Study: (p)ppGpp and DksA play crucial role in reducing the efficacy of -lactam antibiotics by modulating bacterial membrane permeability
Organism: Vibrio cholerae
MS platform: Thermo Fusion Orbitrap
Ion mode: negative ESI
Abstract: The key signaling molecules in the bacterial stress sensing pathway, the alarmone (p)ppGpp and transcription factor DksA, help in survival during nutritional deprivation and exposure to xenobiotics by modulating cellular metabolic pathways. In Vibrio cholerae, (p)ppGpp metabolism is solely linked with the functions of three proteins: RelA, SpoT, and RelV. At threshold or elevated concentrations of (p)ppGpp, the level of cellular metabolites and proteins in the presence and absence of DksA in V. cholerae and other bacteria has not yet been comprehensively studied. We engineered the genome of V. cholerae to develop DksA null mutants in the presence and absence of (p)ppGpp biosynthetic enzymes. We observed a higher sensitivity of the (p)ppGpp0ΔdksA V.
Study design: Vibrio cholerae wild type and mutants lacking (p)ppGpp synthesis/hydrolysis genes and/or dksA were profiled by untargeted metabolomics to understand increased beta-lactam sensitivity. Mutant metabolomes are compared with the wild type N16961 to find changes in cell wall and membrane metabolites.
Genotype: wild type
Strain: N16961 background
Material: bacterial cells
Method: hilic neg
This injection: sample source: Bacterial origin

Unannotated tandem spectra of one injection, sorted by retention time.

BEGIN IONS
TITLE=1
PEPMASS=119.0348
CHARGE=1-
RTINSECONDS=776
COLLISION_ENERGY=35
59.0135 100
END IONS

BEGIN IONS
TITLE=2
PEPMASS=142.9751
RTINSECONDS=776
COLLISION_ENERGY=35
59.0135 100
80.9163 6
64.0610 3
98.8934 3
99.0060 2
50.9687 2
120.1405 2
93.9390 2
END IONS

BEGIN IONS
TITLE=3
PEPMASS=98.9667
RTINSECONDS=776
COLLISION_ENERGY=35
60.9926 100
56.8634 30
50.6160 30
68.4604 28
END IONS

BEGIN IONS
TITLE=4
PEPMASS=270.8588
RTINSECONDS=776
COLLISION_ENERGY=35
59.0134 100
209.8846 94
57.9863 87
240.2866 86
238.1059 80
166.0212 80
172.9406 78
END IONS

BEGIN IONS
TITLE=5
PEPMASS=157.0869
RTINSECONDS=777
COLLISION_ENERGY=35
59.0135 100
END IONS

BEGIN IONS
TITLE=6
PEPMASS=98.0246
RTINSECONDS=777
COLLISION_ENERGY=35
98.0242 100
60.9925 90
64.3506 88
76.4012 85
58.8304 80
END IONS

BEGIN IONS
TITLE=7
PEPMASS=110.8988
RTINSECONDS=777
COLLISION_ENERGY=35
100.6019 100
58.7859 91
104.3757 87
54.4569 87
99.4469 85
95.2873 84
END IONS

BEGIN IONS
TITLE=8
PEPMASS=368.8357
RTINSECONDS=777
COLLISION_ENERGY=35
173.5541 100
132.9461 88
150.4695 52
72.7932 51
61.7947 50
54.8598 50
172.1464 49
62.1152 47
100.2392 46
67.1515 44
67.0609 43
END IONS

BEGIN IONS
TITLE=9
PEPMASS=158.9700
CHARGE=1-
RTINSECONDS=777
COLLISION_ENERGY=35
59.0135 100
61.0175 5
60.0167 3
END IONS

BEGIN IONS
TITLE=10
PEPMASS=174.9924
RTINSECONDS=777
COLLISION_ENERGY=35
59.0133 100
149.9829 32
148.9985 25
150.0198 24
162.8935 23
END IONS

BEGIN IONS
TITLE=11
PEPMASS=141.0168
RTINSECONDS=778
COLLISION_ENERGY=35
59.0135 100
END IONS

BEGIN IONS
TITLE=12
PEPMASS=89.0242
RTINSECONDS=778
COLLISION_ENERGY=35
89.0239 100
78.5893 35
END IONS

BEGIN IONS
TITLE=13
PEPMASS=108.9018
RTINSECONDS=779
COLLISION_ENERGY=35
67.0296 100
58.7822 91
84.0261 91
78.1317 90
84.4356 90
76.7541 87
59.5235 86
69.5123 85
55.8892 84
57.6124 82
92.7589 81
65.2818 78
57.4692 76
64.1441 75
END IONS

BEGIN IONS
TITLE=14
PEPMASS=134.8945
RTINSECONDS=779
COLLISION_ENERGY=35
134.8939 100
59.0134 73
99.9254 58
107.0357 43
132.1175 23
END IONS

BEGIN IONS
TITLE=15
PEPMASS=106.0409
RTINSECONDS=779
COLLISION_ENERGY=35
59.0135 100
60.0167 15
106.0403 13
65.0141 12
97.0300 9
96.9169 8
58.9928 8
END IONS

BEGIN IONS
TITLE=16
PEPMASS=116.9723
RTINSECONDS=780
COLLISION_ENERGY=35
59.0133 100
99.9251 44
75.0083 41
109.0829 34
104.9839 34
END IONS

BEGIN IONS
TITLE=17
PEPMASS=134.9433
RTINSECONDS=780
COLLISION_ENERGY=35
59.0134 100
66.9885 56
99.9251 55
END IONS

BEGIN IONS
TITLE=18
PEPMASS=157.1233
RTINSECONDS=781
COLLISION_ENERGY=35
59.0135 100
END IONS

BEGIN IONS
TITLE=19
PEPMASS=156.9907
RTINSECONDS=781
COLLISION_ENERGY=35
59.0135 100
END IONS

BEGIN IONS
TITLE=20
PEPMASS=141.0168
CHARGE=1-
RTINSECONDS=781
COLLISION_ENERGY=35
59.0135 100
END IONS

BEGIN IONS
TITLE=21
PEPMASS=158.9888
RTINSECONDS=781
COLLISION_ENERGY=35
59.0135 100
61.0177 2
60.0167 2
END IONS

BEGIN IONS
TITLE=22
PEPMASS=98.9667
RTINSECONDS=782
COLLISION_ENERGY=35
60.9927 100
84.3926 26
50.4178 20
79.7967 20
69.6692 20
53.5038 19
83.8938 19
END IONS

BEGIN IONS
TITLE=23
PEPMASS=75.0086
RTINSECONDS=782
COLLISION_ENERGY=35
75.0082 100
58.4286 32
57.1365 32
62.1612 30
END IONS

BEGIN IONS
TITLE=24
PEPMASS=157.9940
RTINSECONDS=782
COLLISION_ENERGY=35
59.0135 100
60.0168 32
55.7466 2
124.6380 2
54.7061 2
66.2836 2
60.6432 2
END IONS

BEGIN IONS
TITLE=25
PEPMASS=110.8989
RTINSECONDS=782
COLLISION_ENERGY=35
66.0394 100
104.8616 95
70.9673 90
END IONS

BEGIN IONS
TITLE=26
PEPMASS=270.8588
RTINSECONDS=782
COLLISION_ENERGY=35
126.6148 100
120.2835 92
143.6716 91
104.3060 91
225.4297 90
68.5581 85
223.7736 84
87.9407 84
93.2112 82
END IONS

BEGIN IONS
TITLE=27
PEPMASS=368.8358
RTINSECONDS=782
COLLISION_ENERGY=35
132.9461 100
159.1814 92
170.9439 88
59.0133 86
110.0772 72
END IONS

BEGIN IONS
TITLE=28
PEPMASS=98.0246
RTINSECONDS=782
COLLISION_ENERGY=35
98.0245 100
72.0260 78
57.9424 77
69.9570 75
END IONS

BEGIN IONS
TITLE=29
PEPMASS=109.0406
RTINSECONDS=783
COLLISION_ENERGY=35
67.7789 100
71.3220 99
85.0019 96
91.1760 95
67.0296 94
88.9619 94
62.7099 92
50.6874 90
51.2716 90
92.3456 89
75.3022 85
69.4697 82
END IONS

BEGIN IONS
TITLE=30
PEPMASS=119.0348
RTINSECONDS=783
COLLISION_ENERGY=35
59.0135 100
END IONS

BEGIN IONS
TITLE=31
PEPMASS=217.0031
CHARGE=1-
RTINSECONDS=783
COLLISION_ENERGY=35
59.0135 100
174.9920 20
71.9342 6
217.0030 5
109.0513 4
END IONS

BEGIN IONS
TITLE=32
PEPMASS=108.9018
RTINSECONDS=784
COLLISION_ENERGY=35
67.0297 100
53.0192 71
88.5752 71
58.2105 67
88.5990 65
78.7373 58
73.0985 55
END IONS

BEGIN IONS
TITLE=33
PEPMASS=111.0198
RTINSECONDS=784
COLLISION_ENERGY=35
111.0195 100
77.6516 95
105.3716 95
58.3521 84
50.1993 82
72.1081 81
60.0588 80
58.1584 77
END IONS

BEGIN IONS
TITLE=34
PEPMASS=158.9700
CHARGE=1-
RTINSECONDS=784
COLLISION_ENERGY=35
59.0135 100
61.0175 7
60.9927 2
END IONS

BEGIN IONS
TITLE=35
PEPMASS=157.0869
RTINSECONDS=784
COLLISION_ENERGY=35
59.0135 100
END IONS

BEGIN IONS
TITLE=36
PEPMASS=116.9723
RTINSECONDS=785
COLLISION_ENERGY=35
59.0133 100
75.0083 57
99.9250 35
66.9126 32
END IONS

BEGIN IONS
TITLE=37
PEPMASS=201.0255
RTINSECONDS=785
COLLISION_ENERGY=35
59.0135 100
166.0265 17
166.0185 17
149.8188 16
147.9933 14
101.0406 14
END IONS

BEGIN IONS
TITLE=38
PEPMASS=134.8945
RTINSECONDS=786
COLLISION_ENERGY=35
134.8941 100
59.0134 48
99.9253 38
79.9093 18
END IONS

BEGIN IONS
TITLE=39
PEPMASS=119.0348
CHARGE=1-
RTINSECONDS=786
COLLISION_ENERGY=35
59.0135 100
END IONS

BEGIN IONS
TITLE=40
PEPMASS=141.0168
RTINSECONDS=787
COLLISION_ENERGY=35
59.0135 100
END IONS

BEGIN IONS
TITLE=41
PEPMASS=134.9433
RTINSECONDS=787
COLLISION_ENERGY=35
59.0134 100
99.9254 87
121.8947 41
END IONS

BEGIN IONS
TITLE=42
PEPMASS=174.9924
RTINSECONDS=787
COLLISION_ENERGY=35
59.0134 100
66.0220 28
153.1980 27
131.1151 25
END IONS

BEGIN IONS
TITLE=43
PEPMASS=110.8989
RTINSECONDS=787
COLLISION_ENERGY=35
53.4884 100
95.7722 91
86.1607 89
60.0557 89
70.9024 85
60.6856 85
61.4212 84
103.5621 84
END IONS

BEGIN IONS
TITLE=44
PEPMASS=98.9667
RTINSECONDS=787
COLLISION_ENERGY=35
60.9926 100
59.0134 30
88.7410 29
64.3876 25
69.4280 25
61.2504 24
51.5475 21
END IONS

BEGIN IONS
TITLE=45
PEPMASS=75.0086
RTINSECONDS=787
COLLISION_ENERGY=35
75.0083 100
70.4682 44
54.2313 43
END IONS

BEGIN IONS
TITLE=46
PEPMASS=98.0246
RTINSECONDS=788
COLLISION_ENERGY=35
98.0242 100
63.8104 91
60.8800 88
61.6009 87
50.7473 87
65.0823 83
80.2449 82
76.2256 82
50.3671 79
56.3706 78
92.6458 78
END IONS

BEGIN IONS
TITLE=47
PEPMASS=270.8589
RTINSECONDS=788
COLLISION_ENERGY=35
59.0133 100
187.6344 67
142.5278 64
148.4091 63
63.6142 62
101.8998 61
267.6048 61
118.8326 59
82.6765 56
58.6958 53
58.9218 53
84.8383 51
END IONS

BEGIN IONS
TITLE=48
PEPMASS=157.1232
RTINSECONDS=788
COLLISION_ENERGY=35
59.0135 100
END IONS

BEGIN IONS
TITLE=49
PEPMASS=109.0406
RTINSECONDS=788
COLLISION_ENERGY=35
67.0297 100
76.3788 69
54.0898 66
80.3326 62
END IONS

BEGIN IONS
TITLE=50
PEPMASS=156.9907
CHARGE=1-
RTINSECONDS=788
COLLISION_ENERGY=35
59.0135 100
END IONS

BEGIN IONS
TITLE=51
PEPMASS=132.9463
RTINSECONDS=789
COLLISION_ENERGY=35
59.0135 100
78.2258 13
END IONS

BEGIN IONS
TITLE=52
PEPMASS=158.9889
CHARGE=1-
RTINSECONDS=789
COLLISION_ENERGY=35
59.0135 100
61.0177 8
60.0168 2
END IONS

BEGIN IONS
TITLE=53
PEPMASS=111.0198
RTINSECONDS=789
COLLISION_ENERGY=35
79.4049 100
81.8033 92
78.3376 85
58.1727 84
75.8138 79
61.9935 79
52.5464 79
79.5322 78
END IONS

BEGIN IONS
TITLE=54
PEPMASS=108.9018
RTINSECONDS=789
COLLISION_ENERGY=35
67.0298 100
54.5157 60
94.3497 53
65.4468 48
82.9415 48
72.8159 45
67.6775 45
55.4304 45
60.2953 45
58.5695 44
56.8574 42
END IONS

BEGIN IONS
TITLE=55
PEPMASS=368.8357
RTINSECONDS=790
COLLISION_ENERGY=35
149.9989 100
143.0613 90
351.2346 81
132.9451 79
59.0134 77
51.9367 75
END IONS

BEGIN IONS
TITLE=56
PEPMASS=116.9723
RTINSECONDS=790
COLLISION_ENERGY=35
59.0133 100
99.9253 47
86.3172 30
51.9394 30
107.3394 29
63.8173 28
60.6122 26
86.7292 26
96.6797 26
102.3679 25
65.4836 25
END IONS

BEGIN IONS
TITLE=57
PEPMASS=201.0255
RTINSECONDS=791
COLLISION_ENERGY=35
59.0135 100
88.4240 15
107.6153 14
56.7760 13
65.2377 12
65.1462 12
66.4288 12
69.3239 12
69.2718 11
93.6771 11
54.2061 11
58.4527 11
67.6925 10
END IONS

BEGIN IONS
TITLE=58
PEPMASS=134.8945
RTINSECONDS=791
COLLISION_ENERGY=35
134.8940 100
99.9252 63
59.0134 47
73.0632 25
END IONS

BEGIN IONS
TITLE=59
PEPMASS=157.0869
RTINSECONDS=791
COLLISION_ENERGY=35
59.0135 100
END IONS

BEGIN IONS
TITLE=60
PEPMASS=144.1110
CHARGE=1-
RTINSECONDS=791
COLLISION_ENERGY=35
61.9879 100
144.1105 68
59.0133 57
85.0611 53
100.1107 45
END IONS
